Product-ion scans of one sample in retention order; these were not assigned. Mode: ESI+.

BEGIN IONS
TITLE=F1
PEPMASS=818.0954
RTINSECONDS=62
195.1006 10
197.0788 100
261.0396 11
266.0194 10
311.0037 11
357.0081 10
362.0511 9
391.1028 14
411.4388 10
412.9866 10
456.9561 9
479.4850 11
481.4574 16
491.9882 12
548.6055 11
550.5182 10
568.0392 14
585.5776 15
590.4723 12
644.0094 44
645.0115 19
705.9958 12
END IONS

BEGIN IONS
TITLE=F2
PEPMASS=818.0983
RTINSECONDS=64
195.0599 10
197.0784 100
227.0523 9
241.1150 9
325.1151 11
375.1191 9
416.9337 12
446.8900 10
449.0067 9
464.9718 9
469.1759 10
480.9861 13
488.0513 9
517.4586 10
521.2145 11
547.0470 15
549.0300 10
559.1705 8
573.2908 9
609.9766 9
644.0160 47
683.4698 9
END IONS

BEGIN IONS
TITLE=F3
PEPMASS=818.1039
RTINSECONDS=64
197.0387 14
197.0807 100
198.0782 11
198.1051 6
199.0902 7
200.1015 6
225.1045 5
237.9845 5
280.9789 9
335.0179 6
412.0847 6
502.0648 7
567.0528 7
569.0599 8
571.0751 7
602.9608 7
623.0275 6
643.1261 6
644.0057 33
694.8572 6
724.0864 6
815.9826 8
END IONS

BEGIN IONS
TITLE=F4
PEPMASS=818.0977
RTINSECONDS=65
197.0784 100
198.0872 11
199.0871 9
273.0328 8
277.0443 7
280.9825 8
342.9913 8
358.0821 7
369.0805 6
387.9870 8
393.0932 10
404.9982 6
418.0316 10
465.0691 13
497.1092 6
499.1068 13
531.0394 6
542.9923 6
589.9578 6
619.1220 8
644.0158 34
645.0218 12
END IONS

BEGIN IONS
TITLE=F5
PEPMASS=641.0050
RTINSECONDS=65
240.0269 24
300.0564 30
316.1179 19
329.1123 21
359.1140 31
394.0269 21
408.9649 18
444.0695 23
462.0648 19
477.0251 28
482.4995 23
505.0940 17
526.1305 35
540.0279 45
565.0580 29
568.1581 17
599.9802 18
602.0278 100
606.9921 44
622.0054 23
622.0901 29
641.0095 52
END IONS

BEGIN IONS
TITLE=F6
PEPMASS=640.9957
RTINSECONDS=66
125.9864 25
259.0426 16
265.0316 38
279.0426 29
340.2976 26
344.0643 16
387.0192 34
413.2759 25
449.5009 33
477.9365 18
487.0648 36
492.0943 24
497.7512 15
532.9869 30
535.9623 19
539.2640 16
568.9718 20
573.9780 31
582.0097 18
582.8242 18
602.0336 100
603.0381 21
END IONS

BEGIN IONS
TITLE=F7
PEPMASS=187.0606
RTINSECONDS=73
99.0414 10
105.0320 40
109.0281 10
113.9669 10
115.0191 13
116.0446 11
144.0023 17
144.0423 71
144.1594 10
162.0564 100
END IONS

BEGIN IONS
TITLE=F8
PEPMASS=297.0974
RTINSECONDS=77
95.0505 16
96.0532 5
101.0609 4
105.0339 100
106.0359 16
111.0387 6
121.1059 6
122.9281 5
123.0471 7
139.0393 5
143.0365 5
147.0688 6
154.9611 5
161.0756 4
167.9790 6
173.0984 3
175.0423 4
189.0675 4
207.0374 5
225.0782 4
229.0464 4
230.0399 7
END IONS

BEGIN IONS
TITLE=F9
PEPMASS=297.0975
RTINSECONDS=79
95.0486 12
104.9907 5
105.0086 5
105.0333 100
106.0343 16
107.0477 5
111.0459 3
112.0527 6
121.0269 8
123.0448 4
139.0416 4
147.0716 4
150.1065 5
162.0878 4
164.0667 5
168.9470 4
177.0923 5
180.1175 4
181.0180 4
209.0426 3
219.0132 5
233.8727 3
END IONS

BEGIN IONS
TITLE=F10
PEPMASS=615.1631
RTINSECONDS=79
188.1049 10
197.0447 8
257.0711 9
273.0472 11
301.0588 14
313.1446 9
318.0717 6
319.0436 13
319.0786 100
320.0920 39
338.1280 11
339.0145 9
376.0975 6
397.0952 8
413.9794 8
414.2773 7
419.1102 5
424.1021 16
483.9574 10
525.1018 8
558.0275 6
572.0415 11
END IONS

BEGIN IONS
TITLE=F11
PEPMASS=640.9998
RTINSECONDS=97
209.0120 13
209.1146 15
225.0116 13
267.1471 14
279.0497 21
283.1082 14
304.1567 21
313.1154 14
330.0899 13
347.1421 13
374.0688 20
379.9638 16
410.0692 13
457.1969 16
541.9412 23
581.9992 14
597.1517 14
602.0226 100
603.0026 20
603.0391 20
604.0007 15
607.4409 13
END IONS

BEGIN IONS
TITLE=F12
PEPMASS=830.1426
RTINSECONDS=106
207.0976 23
209.1117 66
210.1087 13
211.0984 22
226.9127 17
289.9425 16
315.0677 13
331.9785 16
456.0138 14
491.9569 14
522.6583 20
546.9308 14
581.0270 13
581.1780 14
609.9448 17
644.0044 100
644.9913 28
645.0560 13
648.2221 14
657.9603 16
683.0309 15
766.0652 20
END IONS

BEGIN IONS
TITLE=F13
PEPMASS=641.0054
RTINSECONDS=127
179.0531 10
191.0716 13
262.0376 13
341.0699 16
347.2151 9
358.0138 11
401.0781 14
406.0705 11
411.0689 12
503.8017 9
517.9910 10
537.0419 10
560.0757 8
561.1011 10
571.1831 8
582.0161 9
583.2759 8
602.0181 100
602.2114 11
603.0096 18
603.0540 12
604.0521 8
END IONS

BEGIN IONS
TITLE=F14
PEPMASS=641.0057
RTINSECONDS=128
256.0793 22
279.9866 21
325.0415 20
326.9305 19
329.1431 17
337.2059 23
360.0242 23
370.0614 17
391.0732 21
453.5365 31
458.1522 17
476.9683 21
478.2379 18
497.9774 20
547.2035 16
558.0123 17
602.0259 100
603.0370 42
622.0834 17
631.0240 27
631.5275 17
641.0062 44
END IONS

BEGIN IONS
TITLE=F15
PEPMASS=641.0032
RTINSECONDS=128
218.0460 13
247.9440 11
250.9102 11
288.9803 12
351.1442 10
352.1389 11
366.9840 9
399.0679 10
405.8087 10
407.0136 9
419.0406 11
476.1593 14
488.9912 10
517.9941 12
521.0168 10
537.9819 11
593.2506 9
601.9704 19
602.0249 100
603.0247 29
622.0127 10
640.9993 23
END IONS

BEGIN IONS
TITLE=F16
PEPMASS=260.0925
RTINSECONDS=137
105.0606 12
107.0500 8
109.0779 8
137.0935 13
148.0926 10
151.0503 9
155.0413 8
158.9663 9
160.0827 8
170.9609 8
171.1020 9
184.0887 12
188.0701 100
188.1016 8
189.0446 11
189.0724 17
200.0344 7
212.0932 5
214.0734 8
214.0992 18
242.0708 7
243.0889 13
END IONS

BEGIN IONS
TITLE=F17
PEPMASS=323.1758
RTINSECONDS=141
128.0600 46
129.0721 50
131.0843 82
139.0431 72
159.0760 54
167.0481 54
178.0504 64
185.0747 51
199.0634 46
205.0892 96
218.0836 44
221.0908 57
229.0835 52
236.1102 100
238.1202 61
247.0903 60
248.0938 46
262.1200 93
273.9007 54
279.0974 45
283.0727 52
307.0779 50
END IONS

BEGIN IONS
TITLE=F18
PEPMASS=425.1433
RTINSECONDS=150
127.0450 23
144.0750 15
147.0644 12
154.0833 16
165.0943 16
181.1178 15
191.0301 14
192.0652 18
195.0465 21
195.0674 13
198.1484 11
219.0143 15
284.2947 15
288.0312 17
293.0963 22
351.1096 13
364.1988 12
365.2213 19
373.0761 15
391.1653 14
392.2271 13
425.1427 100
END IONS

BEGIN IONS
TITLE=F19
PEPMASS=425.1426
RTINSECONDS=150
107.0426 13
156.1012 7
161.0931 9
177.0551 9
180.0924 7
224.1514 10
225.1441 9
226.1150 7
229.1113 10
232.9175 8
236.1270 9
243.0094 8
243.0509 8
274.0809 8
283.1311 7
295.1861 8
309.1312 8
312.0679 8
314.9788 8
325.1362 8
363.0706 10
425.1458 100
END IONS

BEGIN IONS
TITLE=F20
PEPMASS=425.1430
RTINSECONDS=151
133.0678 11
133.1006 6
135.0832 6
141.0013 10
151.0408 7
167.0380 7
169.0145 8
186.0550 10
210.0340 4
211.0876 13
227.0402 9
233.1198 6
248.0291 8
248.1453 9
265.1224 9
283.3231 4
308.1609 3
327.0696 4
336.0414 9
341.1305 10
360.1768 7
425.1414 100
END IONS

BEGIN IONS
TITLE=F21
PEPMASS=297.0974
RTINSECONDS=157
97.0307 12
105.0327 100
106.0364 12
112.0415 6
122.0594 8
128.0737 7
139.0412 13
147.0535 7
147.0814 9
155.0814 6
157.0472 10
203.0381 8
205.0541 7
206.1294 7
210.0216 7
227.1291 6
237.0452 6
241.0471 6
241.0681 7
272.0172 8
278.0947 6
297.0944 6
END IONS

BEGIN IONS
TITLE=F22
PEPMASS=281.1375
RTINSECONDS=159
98.9775 15
106.0655 16
108.0407 26
120.0553 25
122.0583 14
124.0874 100
125.0590 14
128.0595 14
129.0457 13
133.0720 13
139.0540 13
142.0819 15
147.0773 19
156.0080 47
176.1043 13
182.1666 13
186.0405 32
194.1193 18
203.0451 25
204.0469 30
215.1158 13
230.8730 15
END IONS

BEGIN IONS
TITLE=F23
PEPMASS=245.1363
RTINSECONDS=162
105.0723 14
136.0092 7
138.0849 15
150.0872 8
171.1300 10
172.1298 5
185.0101 10
194.0883 11
202.0882 8
203.0680 8
215.0910 11
218.1004 8
245.1333 100
END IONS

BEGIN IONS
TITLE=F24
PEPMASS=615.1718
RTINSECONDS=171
161.0940 6
179.0102 6
211.0319 6
211.0941 6
244.0835 6
255.1389 6
262.0956 6
273.1163 6
301.0784 7
304.1193 6
305.1218 8
310.1349 10
318.0710 6
319.0765 100
320.0840 46
322.1696 9
325.1262 7
339.1058 8
380.2181 6
387.1717 7
448.2359 7
602.2609 7
END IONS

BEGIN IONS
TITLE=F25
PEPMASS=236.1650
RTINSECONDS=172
97.9892 12
111.0101 8
119.0519 100
120.0614 10
141.0577 8
146.0810 8
154.9736 8
157.0676 9
164.0263 9
165.0407 7
173.1301 8
191.0181 9
192.1327 9
199.2183 4
218.1563 30
219.1622 6
END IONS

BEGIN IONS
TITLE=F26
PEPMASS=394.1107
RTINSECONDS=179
100.9713 8
145.0971 19
148.0814 11
149.0157 9
171.1212 7
191.0334 7
192.1313 7
213.0338 7
217.0577 9
218.0120 7
224.1049 7
230.1888 7
259.0601 10
261.0536 25
261.1532 10
271.1005 7
278.0210 7
279.1452 9
307.0772 8
333.0634 7
343.1193 7
394.1138 100
END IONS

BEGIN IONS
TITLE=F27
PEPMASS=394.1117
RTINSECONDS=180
151.1220 10
160.0468 10
173.0617 9
174.0414 11
179.0443 10
183.1194 9
199.0819 10
207.1636 9
230.1903 9
241.0632 11
243.1287 10
246.1466 11
251.1290 14
255.1642 12
261.0570 11
270.9763 9
274.0273 10
275.1075 16
275.1360 9
359.1547 10
392.1783 10
394.1168 100
END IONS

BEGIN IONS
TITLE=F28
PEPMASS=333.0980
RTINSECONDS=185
105.0379 10
125.0568 10
146.0950 11
160.0060 9
170.1006 9
201.0784 10
207.0418 8
233.0770 9
240.1551 18
240.1883 11
251.1467 9
255.1448 9
267.1831 13
288.1857 12
299.1781 11
302.1788 10
304.1141 9
314.0941 10
316.1915 100
317.1881 23
318.1725 10
331.1566 9
END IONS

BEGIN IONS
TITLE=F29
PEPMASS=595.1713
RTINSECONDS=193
162.0751 4
203.1445 5
225.1006 9
239.0536 4
241.0816 5
245.0771 5
254.0590 5
263.1284 6
265.0871 5
275.0802 5
287.0575 100
288.0258 6
288.0612 17
289.0678 11
307.1568 8
321.0951 4
331.1699 6
343.1204 6
349.1481 4
369.0523 5
369.1923 5
396.0627 6
END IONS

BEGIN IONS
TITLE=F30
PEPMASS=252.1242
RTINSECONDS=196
101.0590 9
107.0886 40
108.0878 11
119.0868 10
121.0604 10
131.0893 11
135.0817 40
135.1230 14
149.0941 13
152.0989 9
159.1181 19
161.1293 13
162.1350 9
163.0783 100
165.0879 15
171.0765 11
175.0811 14
177.0850 16
177.1643 9
187.1553 14
205.1592 20
210.1049 10
END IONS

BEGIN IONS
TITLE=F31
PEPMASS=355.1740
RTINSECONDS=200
125.0172 50
131.0053 39
133.0684 45
137.1080 46
157.1046 39
171.0907 46
176.1010 39
176.1147 43
186.0452 67
189.1198 100
199.1417 54
203.0538 54
203.9805 49
217.0913 46
217.1108 44
219.1157 45
225.1648 52
245.1316 45
257.1743 41
291.2251 38
339.1580 43
353.2064 48
END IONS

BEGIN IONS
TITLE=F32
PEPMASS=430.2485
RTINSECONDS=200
102.0944 23
107.0873 18
110.0592 22
123.0524 20
139.0838 18
141.1000 16
142.0451 14
144.0723 16
159.0660 27
167.0113 15
187.0984 15
189.0916 23
201.0072 17
213.0405 14
216.1206 100
217.1278 15
228.1350 17
262.0515 15
271.0594 19
303.0492 24
327.1188 17
430.2443 17
END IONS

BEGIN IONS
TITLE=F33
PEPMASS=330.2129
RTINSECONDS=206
97.0586 11
103.0540 11
107.0746 14
109.0892 11
137.0625 14
139.0659 14
145.1026 18
147.0933 11
157.0966 10
163.0801 16
198.0932 11
199.1495 12
201.1258 16
207.9974 11
237.1035 15
249.1924 11
255.0376 15
255.1735 13
272.0156 11
300.1379 12
300.1913 100
301.1908 50
END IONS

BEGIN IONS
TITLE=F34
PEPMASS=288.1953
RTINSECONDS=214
107.0422 5
109.0758 4
109.0998 4
119.0871 5
123.0768 6
149.0978 4
163.0388 4
167.0864 5
173.1321 5
174.1335 4
178.1098 4
179.1022 4
186.1257 6
187.0724 4
187.1286 6
189.0463 12
198.0596 4
207.0497 8
209.1335 4
237.1102 6
286.1854 4
288.1941 100
END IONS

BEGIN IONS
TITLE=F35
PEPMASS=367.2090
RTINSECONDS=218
120.0814 17
145.1059 29
147.0860 14
159.0844 12
173.1039 13
197.0973 18
197.1338 14
213.0961 13
225.1711 14
227.1800 18
229.1168 15
237.1592 12
253.1301 12
283.1641 18
284.2021 14
285.1402 20
285.1830 18
301.1852 33
329.2008 12
331.1937 12
350.2206 13
367.2117 100
END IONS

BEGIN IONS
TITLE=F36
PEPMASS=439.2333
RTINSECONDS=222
97.0299 15
134.0603 16
136.0401 15
158.1147 16
163.0430 18
189.1293 15
201.1233 14
211.1085 18
249.1329 25
256.1377 15
259.1685 18
261.1479 42
265.0994 18
265.1339 14
271.1494 17
297.1384 21
317.1504 15
339.1761 19
381.1864 19
419.2242 15
437.2834 14
439.2314 100
END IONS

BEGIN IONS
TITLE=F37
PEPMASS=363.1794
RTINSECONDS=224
107.0524 25
155.0911 33
167.0824 31
169.1023 33
171.1197 31
179.0980 25
188.0711 27
189.0972 27
197.1062 39
201.1248 28
209.1048 29
213.1291 31
217.0999 36
217.1315 30
225.0893 25
225.1318 100
253.1562 27
269.1164 39
271.1450 44
271.1826 29
299.1581 82
361.2068 34
END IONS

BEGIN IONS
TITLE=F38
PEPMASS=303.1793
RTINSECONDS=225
95.0540 10
121.1045 9
133.1152 12
135.0874 18
143.0790 10
147.1147 14
156.0656 11
168.0813 9
175.0421 13
175.1186 10
189.1261 10
195.0968 9
200.1447 22
201.1528 13
211.1302 11
225.0874 10
254.1103 10
287.1771 17
288.1970 9
300.2138 15
301.1956 27
303.1774 100
END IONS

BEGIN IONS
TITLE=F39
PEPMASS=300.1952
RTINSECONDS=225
95.0466 15
103.0762 14
122.0592 13
129.0756 14
131.0989 14
134.0810 12
135.0851 14
147.1256 12
149.0623 14
153.1388 13
157.1039 17
174.0013 13
177.0884 12
181.0373 13
200.1212 14
200.1507 17
201.1420 15
223.1756 13
227.1595 16
272.1740 12
287.2109 12
300.1950 100
END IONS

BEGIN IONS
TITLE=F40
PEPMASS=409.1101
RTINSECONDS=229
100.0759 8
135.0794 14
143.0336 6
153.0460 8
183.0847 7
186.1278 7
202.1206 6
211.1093 6
215.0621 6
217.1179 6
243.0467 12
252.1353 8
256.2040 6
269.1517 7
282.2047 6
289.0737 7
303.0174 6
319.1338 8
349.1007 6
360.1544 6
391.2149 6
409.1080 100
END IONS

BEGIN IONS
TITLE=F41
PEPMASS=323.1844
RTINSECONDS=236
101.0246 14
107.0349 17
108.0538 14
109.0769 25
123.0442 19
135.1122 18
137.0717 14
147.0434 20
166.0774 14
173.0988 15
173.1443 14
183.0557 17
189.0603 16
196.0520 18
213.1271 24
224.1477 21
227.1173 17
229.1547 16
233.1161 14
255.0693 18
258.1638 16
323.1850 100
END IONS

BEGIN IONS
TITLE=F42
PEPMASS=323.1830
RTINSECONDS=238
109.0692 64
116.0750 76
120.0764 58
131.0905 62
133.1137 58
159.1120 94
161.1299 92
173.0147 59
175.1397 73
181.0535 62
185.1318 82
186.1251 57
209.1385 98
211.1497 73
215.1479 100
219.1390 73
229.1557 95
232.1486 68
240.0761 92
244.1762 59
245.1369 62
321.0693 64
END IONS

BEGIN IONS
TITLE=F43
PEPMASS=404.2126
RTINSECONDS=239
97.1015 20
111.0465 20
159.0785 19
161.0578 100
162.0627 29
163.1119 24
173.0962 18
177.1243 28
181.0900 23
185.1294 18
195.1053 24
209.0950 31
227.1771 26
283.1594 41
285.1884 31
289.1488 36
303.1591 25
329.1689 94
333.0350 25
358.0925 20
359.1493 23
404.2083 39
END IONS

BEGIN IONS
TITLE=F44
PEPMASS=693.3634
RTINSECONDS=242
165.0865 12
167.1088 13
201.0949 26
272.1410 12
283.1659 19
301.1828 14
305.1454 10
321.1664 13
323.1880 10
327.1679 10
329.1692 100
330.1664 23
330.2075 12
331.1876 15
347.1793 63
348.1650 10
348.1960 13
349.1674 11
349.1852 12
351.2165 13
371.1719 16
467.2793 10
END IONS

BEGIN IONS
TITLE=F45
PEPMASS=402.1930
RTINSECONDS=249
143.0867 2
145.0662 42
146.0607 3
147.0789 9
159.0422 4
167.1032 3
169.1008 3
199.0763 11
225.1151 3
225.1570 3
236.1589 3
238.1351 9
253.1612 35
254.1639 9
259.1766 3
281.1519 5
299.1650 100
300.1641 20
301.1548 3
301.1837 3
327.1605 13
328.1578 3
END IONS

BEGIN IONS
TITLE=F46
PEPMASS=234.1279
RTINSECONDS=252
105.0710 2
109.0657 3
110.1007 2
128.0515 5
129.0740 3
130.0862 3
132.0181 3
144.0978 2
145.1012 3
156.0823 100
156.1265 5
157.0670 2
157.0907 11
160.1288 2
163.0789 2
175.0740 3
205.0224 2
218.0992 11
219.1099 15
220.1147 2
231.1108 2
234.1308 20
END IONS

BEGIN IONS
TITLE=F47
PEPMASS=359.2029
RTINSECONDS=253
107.0867 25
115.0574 15
147.1163 12
159.1067 18
163.1138 18
171.0771 12
175.1064 20
177.0905 100
203.1083 13
211.1449 20
213.1068 14
227.1431 13
228.1897 13
231.0421 13
233.0836 23
251.1145 14
257.1920 39
279.2409 12
285.1876 20
299.2011 12
307.2006 12
357.2019 20
END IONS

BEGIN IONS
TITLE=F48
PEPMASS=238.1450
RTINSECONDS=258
95.0868 22
105.0351 11
105.0713 50
107.0459 20
121.1000 22
131.0880 90
143.0532 13
144.0395 14
149.0996 100
150.0938 12
153.0893 13
154.0347 19
154.1398 13
155.0428 23
157.0078 18
159.1180 18
163.0807 22
168.0921 16
177.1281 12
180.0974 13
197.1268 10
223.0844 16
END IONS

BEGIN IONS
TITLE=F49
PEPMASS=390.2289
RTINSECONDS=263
109.1010 26
137.0976 25
147.0790 32
149.0942 19
155.0957 19
159.1108 31
173.1321 19
177.0847 19
177.1036 19
179.0314 23
182.0924 20
195.0490 22
207.1015 21
217.0886 30
241.1960 31
251.1608 24
259.1590 23
296.1800 23
315.1914 100
316.1787 20
342.1742 32
388.1884 28
END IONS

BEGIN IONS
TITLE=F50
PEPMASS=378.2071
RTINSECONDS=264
109.0638 12
119.0813 13
139.0328 12
149.0576 14
161.1024 16
177.0884 11
185.1252 14
192.0752 12
211.1031 26
215.0614 29
215.0817 65
215.1380 15
216.0794 12
217.0972 100
218.0977 31
235.1006 11
243.0801 18
244.0953 14
261.0811 21
261.1057 14
299.1759 20
306.1086 11
END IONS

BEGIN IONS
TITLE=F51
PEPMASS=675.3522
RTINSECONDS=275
159.0812 3
203.1067 6
217.0862 4
285.1490 4
299.1599 2
313.1781 30
314.1834 7
331.1907 100
332.1935 16
345.1681 11
346.1765 4
END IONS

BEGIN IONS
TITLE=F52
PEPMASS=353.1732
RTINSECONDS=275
97.0686 18
121.0991 21
133.1083 23
145.1010 27
147.1204 23
151.1110 19
157.1133 18
169.0949 29
173.1366 38
183.1107 21
184.1255 25
187.1538 24
189.1281 28
195.1141 24
201.1625 23
223.1501 19
253.1908 34
270.1930 39
271.2087 28
293.1810 21
316.2043 21
353.1747 100
END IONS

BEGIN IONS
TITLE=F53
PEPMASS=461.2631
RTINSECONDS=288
110.0786 18
121.0667 20
132.0727 15
133.9723 13
161.0965 15
192.0879 14
195.0786 15
219.1366 15
233.1225 20
259.1818 17
349.2290 14
379.2477 67
380.2466 18
397.2514 27
425.2601 40
426.2572 17
441.4805 15
443.2300 55
443.2791 100
444.2522 27
459.2071 15
459.2480 16
END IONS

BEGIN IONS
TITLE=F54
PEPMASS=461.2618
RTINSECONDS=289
95.0523 22
107.0489 18
107.0822 20
145.0985 30
151.0774 21
173.1046 21
173.1320 21
207.1375 20
213.1330 19
262.0716 20
352.2430 19
379.2411 71
380.2331 23
380.2675 18
397.2421 41
422.1951 18
425.2508 64
426.2629 25
443.2718 100
444.2522 31
458.2715 20
459.2665 19
END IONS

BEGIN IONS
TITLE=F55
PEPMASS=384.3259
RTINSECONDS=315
97.0669 65
107.0843 33
109.1064 50
115.0589 41
120.0596 35
131.0836 100
143.0843 35
149.0936 36
149.1320 38
153.0802 36
167.0016 36
168.0644 35
183.1194 47
187.1415 38
189.1262 48
215.1454 41
247.1246 33
247.1498 37
257.1819 67
308.1540 37
328.9997 34
335.1758 33
END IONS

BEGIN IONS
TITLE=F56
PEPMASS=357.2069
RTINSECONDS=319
98.9756 100
105.0345 78
107.0838 52
117.0730 56
144.0879 65
148.0303 49
153.0721 54
158.9985 51
163.0728 54
167.0701 50
171.1126 83
174.0737 93
174.1368 66
179.1088 43
187.1201 51
220.0865 61
257.1128 44
268.1652 51
282.2277 45
305.2680 43
322.2764 52
355.2876 58
END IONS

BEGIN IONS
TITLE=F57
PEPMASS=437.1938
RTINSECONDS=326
123.1183 14
134.0878 12
139.1271 13
169.0977 12
201.1622 14
213.1355 13
215.1363 23
217.1048 12
227.1394 15
239.1220 13
295.1703 16
301.0855 12
331.1522 22
347.0650 15
354.2338 12
375.3702 13
397.1569 12
399.1863 15
407.1280 13
435.2666 23
435.3004 14
437.1977 100
END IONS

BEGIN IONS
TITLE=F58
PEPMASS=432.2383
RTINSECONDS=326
96.0768 22
102.0370 20
108.0797 21
119.0826 59
120.0883 24
131.0486 23
135.0807 100
135.1262 22
136.9187 36
145.1004 28
149.0987 25
160.0895 21
169.0991 19
172.9427 21
184.0726 35
225.1208 23
323.1251 25
329.1692 21
335.0470 19
347.2055 23
397.2630 19
400.1722 21
END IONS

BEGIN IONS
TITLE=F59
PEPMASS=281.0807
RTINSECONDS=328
95.0826 18
116.0498 72
117.0617 13
119.0839 10
131.0838 22
142.0672 16
144.0474 12
145.0996 11
147.0833 10
148.0287 100
149.9930 15
150.0284 11
178.0639 11
180.0103 12
185.0551 15
201.0281 12
202.0823 13
218.0914 11
236.1286 11
239.1697 14
279.0889 19
279.1740 12
END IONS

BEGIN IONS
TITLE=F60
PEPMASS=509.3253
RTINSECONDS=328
107.0673 21
117.0770 22
121.1071 21
135.1219 19
138.1342 19
147.0479 20
157.1199 33
159.1234 25
199.1556 18
205.0917 28
215.1810 22
217.0900 26
217.1561 20
222.0967 26
231.1209 28
244.1203 20
269.1035 17
300.0800 19
343.1492 21
492.2707 21
507.3146 80
509.3330 100
END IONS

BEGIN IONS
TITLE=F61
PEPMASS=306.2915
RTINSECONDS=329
100.1081 21
107.0831 17
119.0798 15
125.1058 39
127.0469 13
133.1000 23
137.1304 12
142.1321 44
150.1261 13
154.0667 20
159.1144 17
163.1409 21
169.1499 17
172.1121 13
178.0848 14
207.1638 14
207.1875 24
215.1799 12
224.2066 100
225.0405 14
225.2052 19
271.2221 13
END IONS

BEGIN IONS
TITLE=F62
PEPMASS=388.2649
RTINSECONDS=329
107.0848 5
119.0481 9
131.0815 5
158.9365 5
165.0845 10
182.1045 7
183.1102 7
187.1097 10
191.1754 5
197.1460 6
206.1714 5
223.1085 7
235.1976 6
250.1860 6
265.1630 100
266.1619 18
271.1826 5
283.1742 6
305.1940 5
343.2026 42
344.1980 18
373.1605 5
END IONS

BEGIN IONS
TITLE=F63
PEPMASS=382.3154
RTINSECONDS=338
95.0861 34
103.0779 100
105.0723 41
116.0627 30
118.0534 39
121.1090 31
148.0561 38
149.0514 35
161.1022 32
166.0369 30
186.1308 34
187.1096 32
242.1042 28
249.0370 27
259.2015 29
261.0508 27
281.1905 32
282.1844 42
316.9940 30
339.1907 27
348.1499 38
362.1519 46
END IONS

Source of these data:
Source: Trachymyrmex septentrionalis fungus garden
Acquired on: maXis
Material: fungus garden
Latitude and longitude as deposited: 34.92 N, 79.35 W
Method: reverse phase C18, ESI positive, maXis Q-TOF
Extract: dichloromethane-methanol 2:1
Title: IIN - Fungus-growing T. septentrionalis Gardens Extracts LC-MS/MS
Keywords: Trachymyrmex septentrionalis, Fungus-growing ants
